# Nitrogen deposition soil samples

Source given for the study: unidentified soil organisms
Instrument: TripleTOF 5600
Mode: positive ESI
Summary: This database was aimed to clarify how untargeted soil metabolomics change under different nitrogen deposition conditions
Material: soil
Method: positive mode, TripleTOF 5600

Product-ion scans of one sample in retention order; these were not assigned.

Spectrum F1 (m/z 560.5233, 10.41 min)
<productMz>79.0557 83.0894 237.2266 299.2567 507.4745 525.4634 525.4785 525.5055 560.5149</productMz>
<ab>39 40 137 230 999 203 305 915 525</ab>

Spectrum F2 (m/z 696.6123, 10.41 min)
<productMz>351.3217 381.3763 507.4873 619.6096 637.6272 642.5795 660.5961 678.5694 678.5988 696.6024</productMz>
<ab>99 279 143 498 120 107 272 192 999 723</ab>

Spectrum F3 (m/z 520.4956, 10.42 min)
<productMz>45.0354 46.0691 85.1029 89.0565 89.0648 99.1140 250.2556 349.2914 520.4880</productMz>
<ab>291 50 337 102 344 218 462 545 999</ab>

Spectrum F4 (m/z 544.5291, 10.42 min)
<productMz>252.2706 264.2696 270.2863 282.2785 300.2826 490.4508 508.4810 509.4974 526.4790 527.4908</productMz>
<ab>96 108 50 336 79 182 212 82 999 112</ab>

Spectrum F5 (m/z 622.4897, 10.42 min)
<productMz>215.1256 425.4131 586.5217 587.5261 605.5020 622.4874</productMz>
<ab>84 945 555 416 423 999</ab>

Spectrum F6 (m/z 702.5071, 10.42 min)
<productMz>355.3001 384.3244 385.3291 386.3404 401.3512 402.3556 403.3670 666.5980 667.6091 685.6204</productMz>
<ab>50 263 61 348 231 47 210 138 999 286</ab>

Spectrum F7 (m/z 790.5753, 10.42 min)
<productMz>105.0708 131.0878 183.1126 355.2991 384.3291 385.3217 386.3427 401.3544 403.3777 667.6021</productMz>
<ab>80 59 52 166 519 133 999 70 51 244</ab>

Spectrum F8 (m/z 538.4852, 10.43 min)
<productMz>147.0654 250.2527 267.0141 281.0514 282.0539 283.0490 417.0342 502.4539 505.1059 521.1409</productMz>
<ab>362 216 183 649 541 999 296 204 445 274</ab>

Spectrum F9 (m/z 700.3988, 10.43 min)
<productMz>371.1058 384.3275 401.3517 664.5873 665.5942 682.5882 682.6127 683.5748 683.6005 683.6240</productMz>
<ab>77 303 247 163 999 98 88 77 240 87</ab>

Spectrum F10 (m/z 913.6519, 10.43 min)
<productMz>384.3241 554.5145 554.5454 572.5275 734.5605 734.5835 896.6248 896.6777</productMz>
<ab>174 120 60 999 172 52 152 38</ab>

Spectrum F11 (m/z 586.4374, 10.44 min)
<productMz>250.0672 306.1209 362.1877 362.2191 418.2432 474.3110 530.3378 530.3694 569.4048 586.4318</productMz>
<ab>30 92 152 23 271 999 33 450 25 525</ab>

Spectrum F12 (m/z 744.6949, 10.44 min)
<productMz>105.0712 384.3257 386.3401 401.3525 403.3683 667.6095 685.6232 744.6943</productMz>
<ab>25 222 371 171 179 999 345 195</ab>

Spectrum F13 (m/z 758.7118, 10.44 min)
<productMz>74.0978 384.3263 386.3397 401.3438 403.3563 403.3722 411.3568 667.6111 685.6247 758.7080</productMz>
<ab>326 311 657 79 63 48 51 849 215 999</ab>

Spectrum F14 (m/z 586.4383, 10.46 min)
<productMz>306.1239 324.2087 362.1862 418.2469 474.3127 530.3718 569.4290 586.4309</productMz>
<ab>68 26 153 285 999 524 23 537</ab>

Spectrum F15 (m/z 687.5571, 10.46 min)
<productMz>383.4031 385.3293 386.3395 387.3463 388.3500 402.3568 403.3604 404.3744 405.3742 669.6180</productMz>
<ab>62 141 207 279 238 75 142 121 75 999</ab>

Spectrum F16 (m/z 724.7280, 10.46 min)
<productMz>364.3594 366.3761 381.3822 383.3972 386.3530 387.3440 388.3499 647.6445 665.6514 687.6376</productMz>
<ab>41 76 127 155 38 106 45 999 688 564</ab>

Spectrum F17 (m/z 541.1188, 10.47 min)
<productMz>147.0664 265.0186 281.0523 283.0482 284.0519 285.0443 286.0465 326.9629 508.0989 541.1183</productMz>
<ab>77 52 156 96 125 47 49 59 52 999</ab>

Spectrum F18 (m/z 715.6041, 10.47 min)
<productMz>259.2464 276.2718 277.2728 516.4739 517.4697 517.4949 535.4861 625.5524 643.5613 697.5347</productMz>
<ab>92 242 240 108 242 83 342 196 163 999</ab>

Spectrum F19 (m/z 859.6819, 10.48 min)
<productMz>116.9681 195.0375 241.2135 381.3841 383.3983 647.6441 648.6609 665.6537 736.5258 859.6766</productMz>
<ab>40 318 34 118 65 999 31 998 160 319</ab>

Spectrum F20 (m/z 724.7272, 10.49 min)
<productMz>100.1131 364.3573 366.3738 381.3827 383.3994 647.6432 665.6527</productMz>
<ab>31 36 44 160 161 999 662</ab>

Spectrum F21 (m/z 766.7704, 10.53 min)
<productMz>102.1280 647.6285 647.6523 648.6314 649.6420 649.6735 665.6534 667.6627 708.6064 748.5203</productMz>
<ab>999 144 189 162 387 153 919 556 272 232</ab>

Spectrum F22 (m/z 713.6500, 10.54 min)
<productMz>262.2531 414.3732 516.4840 534.4882 650.6475 668.6606 695.6287 695.6618 696.5540 713.6600</productMz>
<ab>468 420 469 382 738 655 889 399 999 607</ab>

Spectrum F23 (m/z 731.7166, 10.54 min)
<productMz>384.3248 385.3293 386.3411 387.3461 401.3516 402.3527 403.3708 404.3689 668.6139 686.6239</productMz>
<ab>111 139 180 204 75 136 67 81 999 356</ab>

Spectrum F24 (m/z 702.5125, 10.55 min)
<productMz>384.3268 385.3301 386.3419 401.3522 402.3582 403.3681 666.5995 667.6108 684.6106 685.6213</productMz>
<ab>340 116 502 287 75 224 428 999 91 355</ab>

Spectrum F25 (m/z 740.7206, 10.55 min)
<productMz>364.3558 381.3846 384.3259 386.3409 599.5087 645.6276 649.6541 663.6398 667.6087 681.6422</productMz>
<ab>84 177 183 500 122 999 71 282 116 757</ab>

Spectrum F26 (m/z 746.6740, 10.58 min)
<productMz>355.2980 384.3282 401.3540 665.5974 669.6009 669.6328 683.6034 687.6447 701.6215 723.5978</productMz>
<ab>58 376 369 999 107 96 240 39 661 724</ab>

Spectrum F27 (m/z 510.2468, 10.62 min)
<productMz>105.0702 107.0510 121.0663 133.0639 145.0657 163.0741 181.0856 250.2518 343.1552 510.2422</productMz>
<ab>236 585 351 367 999 654 430 868 263 721</ab>

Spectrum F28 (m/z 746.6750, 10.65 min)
<productMz>367.2986 384.3241 401.3504 665.5912 669.6074 669.6360 683.5974 701.6085 723.5978 746.6741</productMz>
<ab>37 399 369 999 36 39 180 442 406 83</ab>

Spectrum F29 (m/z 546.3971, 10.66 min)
<productMz>89.0602 133.0637 133.0870 221.1326 247.1997 273.2400 529.3488 529.3752 529.5098 546.3938</productMz>
<ab>302 395 237 272 539 227 315 999 210 534</ab>

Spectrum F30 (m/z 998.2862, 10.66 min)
<productMz>281.0491 341.0255 355.0725 371.0992 429.0887 445.1195 503.0976 963.2443 981.8566 998.2820</productMz>
<ab>158 309 990 933 576 483 269 212 202 999</ab>

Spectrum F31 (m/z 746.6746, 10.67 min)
<productMz>355.3006 384.3251 385.3289 401.3522 665.5929 666.6076 669.6138 683.6097 701.6125</productMz>
<ab>32 362 24 300 999 42 87 255 493</ab>

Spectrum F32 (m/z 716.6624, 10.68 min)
<productMz>381.3863 384.3257 400.3580 401.3521 536.4957 554.5106 645.6093 667.6161 681.6311 699.6244</productMz>
<ab>476 323 416 335 344 398 198 252 999 544</ab>

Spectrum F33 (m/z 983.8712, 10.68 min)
<productMz>355.3067 384.3234 401.3526 536.4771 665.5918 681.6526 683.6016 947.8365 965.8455 983.8696</productMz>
<ab>32 65 178 44 674 50 81 74 215 999</ab>

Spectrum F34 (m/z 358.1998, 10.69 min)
<productMz>46.0678 70.0664 80.0518 105.0676 107.0444 342.2039</productMz>
<ab>697 37 999 276 139 332</ab>

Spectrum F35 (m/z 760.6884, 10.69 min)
<productMz>384.3247 401.3512 401.3678 402.3487 665.5954 665.6464 683.6091 693.6288 701.6128 760.6841</productMz>
<ab>328 263 39 34 999 34 269 31 493 101</ab>

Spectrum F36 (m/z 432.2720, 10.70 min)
<productMz>60.0821 89.0615 107.0548 107.0895 119.0846 133.0835 177.1111 415.2608 432.2698</productMz>
<ab>999 56 41 124 87 322 212 163 954</ab>

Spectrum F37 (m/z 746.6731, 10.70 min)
<productMz>355.2975 384.3256 386.3368 401.3515 665.5974 669.6072 683.6054 693.6182 701.6172 746.6656</productMz>
<ab>53 489 25 316 999 30 158 42 473 82</ab>

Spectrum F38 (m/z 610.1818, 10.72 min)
<productMz>221.0880 266.9980 267.0197 281.0517 355.0710 400.9858 415.0307 592.5313 593.4733 610.1744</productMz>
<ab>228 455 151 427 999 168 151 159 238 630</ab>

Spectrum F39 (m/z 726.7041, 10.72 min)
<productMz>364.3633 381.3845 645.6282 645.6667 649.6371 663.6386 667.6846 681.6447 681.6723 708.6071</productMz>
<ab>119 401 995 145 122 414 155 999 356 151</ab>

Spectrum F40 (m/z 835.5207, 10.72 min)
<productMz>381.3788 381.3938 403.3562 645.6369 726.6399 750.5167 750.5526 751.5460 767.5133</productMz>
<ab>71 26 36 34 49 201 999 100 56</ab>

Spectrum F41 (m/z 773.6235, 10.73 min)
<productMz>276.2659 386.3467 402.3293 530.4903 548.5046 696.6455 710.5593 714.6600 755.5926 773.6199</productMz>
<ab>268 238 212 207 233 999 447 232 256 380</ab>

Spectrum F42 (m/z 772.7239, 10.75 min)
<productMz>384.3293 386.3439 414.3673 596.5673 695.6160 695.6458 713.6127 713.6429 738.5327 738.5708</productMz>
<ab>103 103 107 161 260 589 105 264 999 376</ab>

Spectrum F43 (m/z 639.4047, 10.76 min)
<productMz>69.0738 105.0704 358.2993 382.3983 621.6063 639.4022</productMz>
<ab>44 40 75 77 492 999</ab>

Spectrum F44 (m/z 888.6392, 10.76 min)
<productMz>386.3513 548.5389 566.5435 566.5725 724.5543 724.5865 742.5814 758.5537 852.6664 888.6367</productMz>
<ab>66 524 739 230 80 95 999 92 33 177</ab>

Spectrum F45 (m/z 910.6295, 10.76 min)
<productMz>369.2611 387.2694 548.5553 566.5411 588.4956 750.5457 764.5540 764.5793 764.6058 910.6229</productMz>
<ab>101 119 52 38 39 44 267 67 78 999</ab>

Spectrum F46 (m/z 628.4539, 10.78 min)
<productMz>313.2677 341.3055 530.4849 575.5048 593.4785 593.5148 593.5487 610.4449 611.5150 628.4630</productMz>
<ab>215 201 195 233 177 251 177 958 225 999</ab>

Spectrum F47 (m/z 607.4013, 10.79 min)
<productMz>116.9695 195.0364 272.2651 352.2420 565.5314 571.5311 588.5050 589.4665</productMz>
<ab>348 999 100 228 48 97 98 49</ab>

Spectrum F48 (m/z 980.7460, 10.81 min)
<productMz>645.5936 645.6367 663.6564 945.8889 945.9146 963.8707 963.9055</productMz>
<ab>63 304 298 51 76 180 999</ab>

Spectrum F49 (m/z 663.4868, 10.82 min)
<productMz>327.0783 381.3824 383.1391 439.2017 495.2639 551.3259 607.3876 645.6261</productMz>
<ab>64 24 133 388 999 769 740 72</ab>

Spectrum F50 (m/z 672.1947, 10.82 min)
<productMz>80.0509 163.0757 181.0854 223.1331 383.1416 427.2971 439.2243 495.2719 551.3143 654.5858</productMz>
<ab>999 190 276 232 360 205 193 519 299 633</ab>

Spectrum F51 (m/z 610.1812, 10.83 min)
<productMz>73.0475 147.0638 221.0817 266.9972 281.0491 326.9632 355.0667 400.9831 415.0343 610.1783</productMz>
<ab>104 82 301 339 292 65 999 170 77 471</ab>

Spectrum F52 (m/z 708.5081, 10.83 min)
<productMz>383.1414 386.3413 439.2038 495.2648 551.3263 607.3877 663.4483 664.4564 685.4315 708.5082</productMz>
<ab>30 27 155 565 572 645 999 48 137 600</ab>

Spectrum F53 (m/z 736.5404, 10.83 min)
<productMz>74.0979 383.1466 439.2047 495.2473 495.2685 551.3162 663.4399 708.5842 708.6283 736.5401</productMz>
<ab>644 120 149 190 474 217 129 220 184 999</ab>

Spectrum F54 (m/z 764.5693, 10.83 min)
<productMz>100.1128 101.1163 102.1285 495.2756 551.3112 607.3839 663.4462 664.4621 747.4911 764.5673</productMz>
<ab>30 47 999 40 33 103 129 31 36 581</ab>

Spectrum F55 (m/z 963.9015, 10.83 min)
<productMz>364.3595 381.3820 645.6271 663.6372 927.8723 927.9139 945.8901 963.9010</productMz>
<ab>17 69 571 164 42 18 198 999</ab>

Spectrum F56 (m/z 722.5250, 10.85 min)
<productMz>60.0829 386.3460 439.2021 495.2637 551.3262 607.3889 663.4503 664.4431 685.4301 722.5234</productMz>
<ab>52 18 94 348 398 444 876 19 218 999</ab>

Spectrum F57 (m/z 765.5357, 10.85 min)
<productMz>102.1290 103.1319 439.1932 495.2510 495.2761 551.3238 551.3446 607.3864 608.4037 664.4620</productMz>
<ab>999 180 103 173 295 173 157 109 89 227</ab>

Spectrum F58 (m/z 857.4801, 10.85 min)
<productMz>116.9687 134.9828 194.1159 194.1252 195.0370 496.2628 685.4214 686.4254 686.4609 857.4849</productMz>
<ab>90 36 45 20 999 20 26 32 21 227</ab>

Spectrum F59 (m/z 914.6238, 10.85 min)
<productMz>207.1591 235.1559 252.1813 551.3243 607.3639 607.3903 607.4117 663.4510 680.4553 680.5109</productMz>
<ab>54 172 195 107 37 176 66 999 45 41</ab>

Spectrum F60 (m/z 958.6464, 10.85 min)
<productMz>251.1850 279.1803 296.2065 495.2701 551.3156 607.3573 607.3943 607.4207 663.4492 664.4893</productMz>
<ab>435 298 999 29 108 49 182 32 686 25</ab>

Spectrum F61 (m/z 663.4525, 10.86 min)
<productMz>327.0769 383.1394 439.2001 495.2613 496.2613 551.3224 552.3295 607.3846 608.3879 663.4463</productMz>
<ab>71 173 387 999 229 885 94 700 56 507</ab>

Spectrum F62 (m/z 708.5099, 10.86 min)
<productMz>327.0753 383.1394 439.2035 495.2648 551.3271 607.3908 608.3905 663.4515 664.4554 708.5101</productMz>
<ab>45 102 259 622 566 652 26 999 27 529</ab>

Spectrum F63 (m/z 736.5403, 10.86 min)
<productMz>74.0985 439.2015 495.2671 551.3254 607.3918 607.4138 663.4380 663.4594 708.6031 736.5438</productMz>
<ab>999 386 915 465 223 154 254 192 172 779</ab>

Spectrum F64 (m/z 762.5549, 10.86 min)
<productMz>83.0875 100.1143 495.2707 607.3825 663.4489 663.4807 667.5912 736.6312 745.3720 762.5502</productMz>
<ab>34 223 92 63 153 31 19 108 20 999</ab>

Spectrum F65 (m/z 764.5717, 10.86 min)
<productMz>100.1129 102.1290 495.2612 551.3320 594.5094 607.3901 607.4338 663.4496 664.4645 764.5651</productMz>
<ab>22 999 73 96 39 122 31 293 40 491</ab>

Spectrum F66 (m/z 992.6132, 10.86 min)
<productMz>330.1688 495.2658 551.3359 551.3665 607.3820 663.4506 680.4766 992.6050</productMz>
<ab>107 23 52 24 195 999 115 27</ab>

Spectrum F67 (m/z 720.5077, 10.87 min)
<productMz>327.0755 383.1388 385.3274 439.1996 495.2624 551.3248 607.3937 663.4562 667.6073 703.6184</productMz>
<ab>100 270 66 598 999 385 113 83 177 78</ab>

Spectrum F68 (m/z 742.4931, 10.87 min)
<productMz>80.0513 439.2057 495.2661 551.3263 607.3897 663.4500 742.4930</productMz>
<ab>999 56 283 292 372 644 646</ab>

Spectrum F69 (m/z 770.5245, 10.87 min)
<productMz>100.1130 106.0886 108.0812 495.2662 551.3411 552.3313 663.4439 685.4323 702.4012 717.6001</productMz>
<ab>26 24 471 66 81 23 89 999 61 26</ab>

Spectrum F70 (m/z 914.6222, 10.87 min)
<productMz>207.1583 235.1529 252.1787 495.2642 551.3265 607.3608 607.3925 663.4498 680.4887</productMz>
<ab>49 186 199 81 129 30 109 999 85</ab>

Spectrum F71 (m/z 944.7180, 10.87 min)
<productMz>495.2643 551.3245 551.3608 572.5179 607.3510 607.3945 663.3966 663.4481 664.4697</productMz>
<ab>128 217 25 39 24 272 22 999 22</ab>

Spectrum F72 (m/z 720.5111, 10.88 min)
<productMz>299.2589 384.3246 385.3258 402.3549 403.3569 414.3685 523.4725 667.6029 703.6137 703.6364</productMz>
<ab>336 226 278 372 207 216 297 999 400 337</ab>

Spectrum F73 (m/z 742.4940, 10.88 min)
<productMz>80.0511 439.2049 495.2676 551.3281 607.3907 663.4515 742.4954</productMz>
<ab>999 63 235 257 360 686 655</ab>

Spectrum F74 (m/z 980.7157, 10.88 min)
<productMz>381.3810 551.3336 645.6265 663.4529 663.6381 945.8941 945.9388 963.8970</productMz>
<ab>27 41 328 25 68 114 45 999</ab>

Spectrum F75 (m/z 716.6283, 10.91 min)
<productMz>264.2678 384.3238 401.3524 575.5052 639.5759 667.6104 681.6215 698.5475 698.5745 698.6470</productMz>
<ab>241 436 273 999 188 215 232 290 195 618</ab>

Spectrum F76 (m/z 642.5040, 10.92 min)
<productMz>276.2292 318.2805 360.3235 374.2297 398.2108 563.4576 588.5242 607.5259 624.4543 642.4951</productMz>
<ab>125 201 499 436 112 999 137 139 352 521</ab>

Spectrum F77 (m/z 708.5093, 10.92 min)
<productMz>383.1390 439.2031 495.2654 551.3289 607.3880 608.3969 663.4506 664.4694 708.5098</productMz>
<ab>31 101 461 461 592 27 999 23 508</ab>

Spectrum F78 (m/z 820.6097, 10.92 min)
<productMz>158.1551 439.2139 495.2645 551.3318 607.3943 663.4737 667.6191 685.6265 686.4376 708.6017</productMz>
<ab>455 332 999 470 402 223 192 162 208 303</ab>

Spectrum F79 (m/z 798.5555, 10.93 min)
<productMz>91.0557 136.0771 136.1130 495.2668 551.3217 607.3747 607.4045 663.4579 663.4943 798.5493</productMz>
<ab>63 36 999 190 95 93 76 231 37 207</ab>

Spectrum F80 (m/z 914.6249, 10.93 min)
<productMz>136.1195 207.1566 235.1526 252.1809 495.2783 551.3221 607.3616 607.3867 663.4523 680.4748</productMz>
<ab>25 46 152 196 68 109 26 206 999 83</ab>

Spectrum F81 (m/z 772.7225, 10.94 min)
<productMz>311.2581 339.2913 384.3273 414.3696 431.4002 575.5031 593.5119 695.6335 713.6543 772.7260</productMz>
<ab>304 272 244 295 157 480 167 999 428 417</ab>

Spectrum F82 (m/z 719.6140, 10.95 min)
<productMz>355.3037 356.2998 384.3258 385.3280 401.3528 402.3566 666.6003 684.6134 702.6195 719.6066</productMz>
<ab>23 22 171 261 82 204 999 173 415 48</ab>

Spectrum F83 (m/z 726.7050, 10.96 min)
<productMz>100.1152 381.3867 414.3732 645.6307 663.6427 667.6525 681.6470 685.4276 686.4473 708.6149</productMz>
<ab>46 154 127 999 329 92 825 265 101 48</ab>

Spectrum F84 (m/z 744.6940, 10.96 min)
<productMz>80.0519 384.3258 386.3448 401.3514 403.3716 667.6075 685.6155 685.6354 726.5855 726.6166</productMz>
<ab>68 164 285 141 114 999 197 175 56 105</ab>

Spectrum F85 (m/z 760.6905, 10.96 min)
<productMz>355.2945 384.3255 385.3326 401.3493 665.5946 683.6063 697.6440 701.6165 715.6387 760.6868</productMz>
<ab>49 354 29 336 999 139 62 550 43 144</ab>

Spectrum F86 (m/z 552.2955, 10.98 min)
<productMz>105.0713 107.0516 133.0640 145.0659 147.0813 163.0759 189.0914 325.1370 517.2610 552.2891</productMz>
<ab>246 415 803 468 440 999 418 328 355 793</ab>

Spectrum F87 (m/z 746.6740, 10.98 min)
<productMz>285.2434 339.2897 384.3254 401.3518 549.4901 665.5951 683.6032 701.6142 723.5957 746.6694</productMz>
<ab>146 159 323 311 259 999 206 529 355 51</ab>

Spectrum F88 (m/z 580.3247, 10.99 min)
<productMz>81.0748 95.0858 109.0668 278.2827 281.0546 282.2885 562.4783 562.4996 562.5369 580.3198</productMz>
<ab>187 202 217 87 174 87 369 492 492 999</ab>

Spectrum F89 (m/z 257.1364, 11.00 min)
<productMz>196.0863 257.1354</productMz>
<ab>54 999</ab>

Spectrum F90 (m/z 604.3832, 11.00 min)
<productMz>87.0446 121.0640 163.0735 177.1272 207.1026 263.1655 334.2450 475.2326 531.2961 604.3780</productMz>
<ab>158 99 159 783 664 999 128 554 242 824</ab>

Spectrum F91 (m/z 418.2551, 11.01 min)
<productMz>46.0697 83.0499 101.0608 111.0465 129.0533 183.1006 191.1055 201.1130 401.2190 418.2557</productMz>
<ab>480 148 312 657 663 389 104 828 999 179</ab>

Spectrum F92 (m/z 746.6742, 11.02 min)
<productMz>285.2422 339.2893 355.3000 384.3269 401.3522 549.4866 665.5963 683.6047 701.6160 746.6708</productMz>
<ab>331 301 41 391 318 557 999 231 409 40</ab>

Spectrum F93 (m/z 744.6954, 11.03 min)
<productMz>355.2984 367.2993 384.3264 386.3406 401.3562 403.3672 665.5525 665.6089 667.6123 685.6234</productMz>
<ab>97 37 403 252 191 161 38 128 999 385</ab>

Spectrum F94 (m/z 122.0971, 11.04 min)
<productMz>53.0415 65.0408 77.0405 79.0555 80.0518 81.0717 106.0663 107.0738 120.0822 122.0975</productMz>
<ab>64 60 296 338 44 48 254 147 95 999</ab>

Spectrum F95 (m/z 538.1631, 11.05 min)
<productMz>148.0673 264.2720 278.2846 281.0528 283.0481 328.9669 417.0322 505.1098 520.5080 538.1678</productMz>
<ab>249 291 411 980 999 401 347 575 428 316</ab>

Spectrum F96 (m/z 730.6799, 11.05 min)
<productMz>384.3249 386.3428 401.3507 403.3687 414.3746 667.6087 685.6093 685.6346 695.6381 713.6429</productMz>
<ab>267 290 258 92 119 999 189 175 374 94</ab>

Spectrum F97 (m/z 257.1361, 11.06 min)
<productMz>43.0574 77.0398 91.0538 107.0558 142.1266 257.1331</productMz>
<ab>77 51 56 30 139 999</ab>

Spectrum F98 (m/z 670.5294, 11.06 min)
<productMz>80.0510 304.2611 346.3065 387.3341 388.3534 591.4482 591.4850 634.5708 653.5374 670.5348</productMz>
<ab>96 203 310 69 799 139 999 64 76 206</ab>

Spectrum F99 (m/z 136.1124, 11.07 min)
<productMz>65.0403 77.0383 79.0542 91.0543 106.0639 109.0093 118.0644 120.0798 121.0873 136.1099</productMz>
<ab>335 150 141 984 154 250 111 473 999 530</ab>

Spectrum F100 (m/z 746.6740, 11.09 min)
<productMz>285.2438 339.2899 355.3016 384.3265 401.3529 549.4917 665.5952 683.6100 701.6184 746.6724</productMz>
<ab>62 58 43 363 339 88 999 233 536 95</ab>

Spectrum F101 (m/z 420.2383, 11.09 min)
<productMz>73.0658 80.0514 107.0491 145.0626 147.0811 163.0752 171.1377 319.2937 335.1205 420.2413</productMz>
<ab>345 436 448 358 492 999 635 387 693 333</ab>

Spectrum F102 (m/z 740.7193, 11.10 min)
<productMz>100.1136 364.3415 381.3871 645.6223 663.6356 663.6841 667.6578 681.6489 724.5977 724.6909</productMz>
<ab>38 28 156 756 206 92 51 912 999 36</ab>

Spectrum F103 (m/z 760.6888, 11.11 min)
<productMz>355.2981 367.3007 384.3275 401.3534 665.5980 683.5771 683.6132 701.6144 702.6223</productMz>
<ab>62 26 413 303 999 60 214 485 22</ab>

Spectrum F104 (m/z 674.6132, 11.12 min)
<productMz>105.0696 358.3113 375.3394 384.3269 384.3546 401.3530 611.5466 639.5803 657.4742 657.5929</productMz>
<ab>51 352 185 199 24 137 30 999 70 210</ab>

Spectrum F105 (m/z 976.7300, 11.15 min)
<productMz>205.1072 339.2892 483.4890 511.4810 547.5031 565.5183 603.5172 604.5315 662.5064 976.7322</productMz>
<ab>77 202 105 84 106 999 142 102 96 439</ab>

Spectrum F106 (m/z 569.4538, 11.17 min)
<productMz>145.0634 265.2742 266.2857 278.2812 279.2839 279.2961 327.2703 533.5135 551.5148 551.5276</productMz>
<ab>137 509 139 332 472 401 206 780 991 999</ab>

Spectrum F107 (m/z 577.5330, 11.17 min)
<productMz>80.0549 333.2922 541.5035 559.4912 559.5167 559.5533 577.5338</productMz>
<ab>40 178 540 784 999 195 832</ab>

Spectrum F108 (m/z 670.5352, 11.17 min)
<productMz>260.2327 386.3393 387.3288 388.3552 537.5104 591.4893 634.5117 634.5739 652.5790 652.6023</productMz>
<ab>148 180 120 467 106 999 115 384 468 117</ab>

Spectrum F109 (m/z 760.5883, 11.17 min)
<productMz>184.0730 299.2598 355.3010 367.3021 384.3255 401.3520 563.4919 665.5952 683.6084 701.6166</productMz>
<ab>47 24 39 22 352 324 36 999 204 476</ab>

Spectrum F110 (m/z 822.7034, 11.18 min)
<productMz>122.0964 549.4779 562.5065 665.5944 665.6207 667.6169 701.6197 701.6372 752.6181 822.7128</productMz>
<ab>987 292 236 802 449 257 395 395 205 999</ab>

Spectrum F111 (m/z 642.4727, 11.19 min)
<productMz>308.2509 318.2908 356.2209 374.2269 398.2322 544.5094 563.4445 609.3263 624.4521 642.4638</productMz>
<ab>51 65 94 81 52 98 210 103 455 999</ab>

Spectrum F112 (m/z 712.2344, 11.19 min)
<productMz>46.0680 523.4652 523.4862 627.4992 645.6143 649.6630 666.6614 667.6656 681.6385 712.2357</productMz>
<ab>208 156 234 171 520 739 176 220 623 999</ab>

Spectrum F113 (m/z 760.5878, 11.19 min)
<productMz>184.0732 339.2882 355.2972 367.2992 384.3266 401.3520 665.5966 683.6072 701.6168 760.5887</productMz>
<ab>85 22 56 23 316 264 999 241 523 185</ab>

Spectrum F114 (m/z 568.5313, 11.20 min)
<productMz>82.0680 264.2707 278.2878 326.2746 504.5170 520.5153 532.4989 532.5158 550.5168</productMz>
<ab>28 388 507 184 23 197 129 247 999</ab>

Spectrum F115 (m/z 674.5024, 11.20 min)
<productMz>358.3066 375.3389 384.3264 401.3681 606.5527 639.5737 639.5995 639.6105 657.5933 674.5071</productMz>
<ab>544 273 185 94 103 999 60 179 295 231</ab>

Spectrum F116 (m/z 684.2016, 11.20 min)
<productMz>147.0672 207.0336 221.0838 266.9998 281.0519 341.0186 355.0720 400.9861 429.0884 684.2018</productMz>
<ab>92 135 225 137 175 757 398 119 779 999</ab>

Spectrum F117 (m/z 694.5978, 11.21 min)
<productMz>83.0884 100.1131 411.4378 649.6422 649.6655 676.6644 694.6065</productMz>
<ab>21 47 189 119 178 999 123</ab>

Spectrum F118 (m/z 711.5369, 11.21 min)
<productMz>381.3879 382.3830 384.3997 648.6473 657.5936 665.6372 666.6448 666.6871 693.6260 711.5402</productMz>
<ab>15 51 36 241 27 14 214 14 7 999</ab>
